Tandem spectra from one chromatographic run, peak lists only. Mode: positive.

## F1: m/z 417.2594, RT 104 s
strong (>30%): 399.2373 400.3716
medium (5-30%): 197.0773 247.2836 251.2324 279.0200 312.2775 313.1909 327.2910 329.2072 345.2517 355.0484 357.1590 359.0677 363.1874 371.1838 377.0461 401.6727
weak (<5%): 179.0829 271.2490 319.0618 339.0779

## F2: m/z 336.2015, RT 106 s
strong (>30%): 318.1979 319.2029
medium (5-30%): 97.0943 115.1017 123.1149 131.0396 164.1742 169.0532 239.2012 251.1890 261.1492 277.0964 279.2657 300.2597 301.1295
weak (<5%): 106.9949 171.1447 195.1523 217.1096 259.0341 276.1518 293.1930

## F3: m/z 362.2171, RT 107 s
strong (>30%): 345.2440
medium (5-30%): 113.1082 169.1857 204.0816 215.1801 232.2159 250.2267 261.2135 267.2627 277.1462 285.2632 291.1672 298.0570 299.2185 302.1021 303.1184 304.1163 317.2914 318.1045 327.2930 333.1417 344.1387

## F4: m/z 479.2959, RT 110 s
strong (>30%): 419.2884 421.3799 461.2591
medium (5-30%): 221.1376 263.0697 293.2155 333.3052 351.3244 375.0437 391.2747 401.3180 402.4255 403.2444 407.0988 417.2784 435.0332 436.2133 437.0026 443.2829 444.3179 462.2033 471.8080

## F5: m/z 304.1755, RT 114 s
strong (>30%): 286.3143 287.2135
medium (5-30%): 99.0776 121.1375 123.0821 167.1944 169.1679 179.1508 187.2356 215.2596 227.8096 244.1104 246.0627 259.2231 263.0699 269.2172
weak (<5%): 115.1460 181.1074 216.1489 219.0308 225.7916 247.1779

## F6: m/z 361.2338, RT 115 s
strong (>30%): 317.0655 343.2101 344.2609
medium (5-30%): 109.1105 188.8714 241.2970 281.1459 285.1880 287.2181 297.2467 299.0628 301.1241 302.1236 305.2573 307.3205 316.1899 317.9694 320.8040 326.2286 329.0511 331.0617 332.0853

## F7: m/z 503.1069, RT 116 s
strong (>30%): 281.0250 415.1826 485.1800
medium (5-30%): 221.1114 281.8003 298.9923 312.9674 340.9933 383.2053 436.9745 439.4730 443.1693 445.2315 457.3999 458.9934 467.9793 474.0875 486.1885
weak (<5%): 148.9996 197.0987 363.2409 466.9137

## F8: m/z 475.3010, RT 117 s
strong (>30%): 343.3626 345.4118 415.0822 457.2779 458.3013
medium (5-30%): 211.0605 267.2015 284.1791 327.2756 371.3298 372.1670 375.1690 387.4558 401.3885 403.2951 413.6611 415.9750 431.2545 439.3098 440.2976 447.2454 448.2059

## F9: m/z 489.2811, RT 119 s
strong (>30%): 328.2769 401.1167 415.1677 429.0874 431.1602 471.1885 472.3283 481.2669
medium (5-30%): 183.1501 211.1183 255.1359 297.2476 327.1686 339.1481 413.2222 417.2845 426.1264 430.2166 446.1558 454.1863 460.2618 461.3475

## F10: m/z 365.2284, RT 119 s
strong (>30%): 106.8932 123.0805 123.1156 208.7526 238.1828 318.3128 347.1823 347.2189

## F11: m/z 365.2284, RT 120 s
strong (>30%): 347.2301
medium (5-30%): 249.2404 266.0991 277.1473 278.9382 305.1465 307.2265 319.1725 321.1567 329.2750 336.1244 348.1408 356.6839
weak (<5%): 97.0913 138.9504 183.1570 199.1793 267.1924 291.2188 321.9669 323.2115 324.3417

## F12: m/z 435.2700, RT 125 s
strong (>30%): 98.9840 210.9496
medium (5-30%): 208.9513 212.9467 322.9174
weak (<5%): 96.0908 122.9171 227.2073 246.0887 276.8610 342.9705 346.0405 397.3143

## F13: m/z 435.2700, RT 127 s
strong (>30%): 323.0072 324.9745 417.2222
medium (5-30%): 210.9769 305.1235 321.0898 323.9069 326.0009 332.2778 347.1537 375.2177 391.1024 399.2809 407.0271 418.2366
weak (<5%): 99.0488 208.9626 259.0258 291.0759 371.3488 379.3276 405.1144

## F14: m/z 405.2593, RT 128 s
strong (>30%): 345.2326 370.3318 387.1956 388.2597
medium (5-30%): 114.9469 149.1133 169.1712 177.2020 267.1362 280.1922 287.2248 289.2579 291.2182 319.3831 331.4017 334.2572 344.2201 346.0590 347.1384 359.1638 361.3092 369.4139

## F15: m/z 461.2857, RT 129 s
strong (>30%): 329.2813 401.0291 403.4500 416.9536 443.1591 444.2585
medium (5-30%): 213.1020 237.1919 251.2321 255.1384 269.2174 303.1781 363.1394 364.4020 383.0868 387.0609 398.1374 399.2315 400.0542 416.2586 426.0769 427.2712

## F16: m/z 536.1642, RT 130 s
strong (>30%): 149.0447 281.0508 299.0614 415.0360
medium (5-30%): 167.0552 221.0839 223.0631 239.0943 341.0175 344.9758 359.0281
weak (<5%): 147.0654 225.0421 326.9651 355.0691 503.1069

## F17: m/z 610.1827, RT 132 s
strong (>30%): 355.0697
medium (5-30%): 149.0448 167.0553 221.0841 239.0946 281.0509 285.0095 299.0616 344.9761 400.9846 415.0361 418.9952
weak (<5%): 225.0426 266.9987 489.0551

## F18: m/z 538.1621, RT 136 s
strong (>30%): 149.0447 167.0552 281.0508 283.0479 299.0613 300.0615 301.0585 346.9737 417.0341
medium (5-30%): 150.0437 151.0412 169.0518 221.0836 223.0648 225.0440 282.0511 328.9633 343.0162 344.9757 345.9757 359.0274 361.0259

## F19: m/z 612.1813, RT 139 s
strong (>30%): 355.0692 356.0699 357.0669
medium (5-30%): 149.0446 167.0550 221.0838 222.0842 223.0807 239.0943 240.0956 241.0898 281.0510 283.0475 285.0089 286.0092 287.0063 299.0611 300.0615 301.0583 402.9823 417.0333 420.9917

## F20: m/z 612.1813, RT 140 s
strong (>30%): 355.0767 356.0928 357.0996
medium (5-30%): 281.0998 373.1640 579.2680 595.2558
weak (<5%): 221.0326 223.1104 282.2155 283.1106 357.8622 371.2591 417.1530 594.2969

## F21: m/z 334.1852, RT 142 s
strong (>30%): 101.1051 262.0337 271.2368 316.3437 317.2205
medium (5-30%): 97.1027 99.0892 141.1657 145.1726 149.0518 167.0762 169.0833 171.1660 173.1258 204.1342 244.0298 255.2516 257.2330 267.2477 274.1918 289.1425 299.2909

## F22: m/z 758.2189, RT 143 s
strong (>30%): 149.0447 221.0841 281.0508 299.0615 355.0695 359.0282 415.0359 429.0883
medium (5-30%): 167.0553 225.0426 239.0946 285.0092 295.1036 341.0175 344.9763 475.0037 503.1079
weak (<5%): 147.0653 223.0629 227.0226 369.1124 400.9836

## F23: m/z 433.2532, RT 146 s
strong (>30%): 98.9841
medium (5-30%): 208.9527 210.9496
weak (<5%): 212.9472 320.9183 322.9167

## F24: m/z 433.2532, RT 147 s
strong (>30%): 320.9796 322.9769
medium (5-30%): 210.9786 289.1796 319.0666 321.9400 415.3109 416.3191
weak (<5%): 208.9393 212.9653 293.3029 323.9437 333.1382 335.1415 343.2222 345.0861 373.0714 397.1504 398.3321

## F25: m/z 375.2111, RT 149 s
strong (>30%): 277.0514 331.2990 357.1950 358.3202
medium (5-30%): 154.1057 169.1513 206.2164 221.2349 243.1978 263.0862 275.3287 285.0746 287.2006 297.2368 313.2274 315.3472 317.3286 333.3733 339.3536 340.1717 359.3488
weak (<5%): 230.2027

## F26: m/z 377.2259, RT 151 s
strong (>30%): 359.2003
medium (5-30%): 169.1520 246.8285 265.0451 275.2425 280.2681 287.2101 297.2166 301.1747 317.1835 327.8224 331.3000 333.3380 341.3397 342.1565 360.2091 368.7239
weak (<5%): 239.2245 279.0877 318.1352 329.3779 335.1679

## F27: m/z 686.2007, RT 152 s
strong (>30%): 149.0448 221.0836 239.0945 341.0170 343.0151 355.0698 357.0671 359.0279 360.0281 361.0254 429.0883 430.0876 431.0860
medium (5-30%): 223.0794 225.0421 226.0427 281.0511 285.0092 299.0616 301.0593 342.0166 356.0695

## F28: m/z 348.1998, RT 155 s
strong (>30%): 313.2091 330.1918 331.2315
medium (5-30%): 127.0367 169.1967 258.1458 259.1549 267.2873 273.2086 285.2657 288.1739 303.2970 304.3318 316.3382 340.2691
weak (<5%): 157.1525 163.1108 186.1894 210.8755 243.1783 271.2961 320.2207

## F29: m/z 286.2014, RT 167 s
strong (>30%): 240.1262 267.1090 268.1573 269.1221
medium (5-30%): 168.0998 222.1140 239.1232 241.0543 250.2479
weak (<5%): 123.0607 152.0580 183.1452 194.1922 197.0749 198.0648 208.1519 212.1166 221.1162 224.1444 226.0915 230.1158 251.1674

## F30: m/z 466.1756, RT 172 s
strong (>30%): 449.2149
medium (5-30%): 409.1636 448.5007 457.1675
weak (<5%): 410.1827 421.3209 447.5041 449.8496 457.9190

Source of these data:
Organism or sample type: Homo sapiens
Acquired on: LTQ Orbitrap Velos
Preparation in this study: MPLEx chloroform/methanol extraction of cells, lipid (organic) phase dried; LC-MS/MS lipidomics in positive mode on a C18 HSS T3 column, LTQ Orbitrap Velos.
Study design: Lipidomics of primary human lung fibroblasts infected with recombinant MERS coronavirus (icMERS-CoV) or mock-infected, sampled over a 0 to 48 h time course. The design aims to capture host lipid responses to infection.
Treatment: mock infection (control)
Material: primary lung fibroblasts
Method: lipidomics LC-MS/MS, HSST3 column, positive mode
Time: 36 h
Dataset: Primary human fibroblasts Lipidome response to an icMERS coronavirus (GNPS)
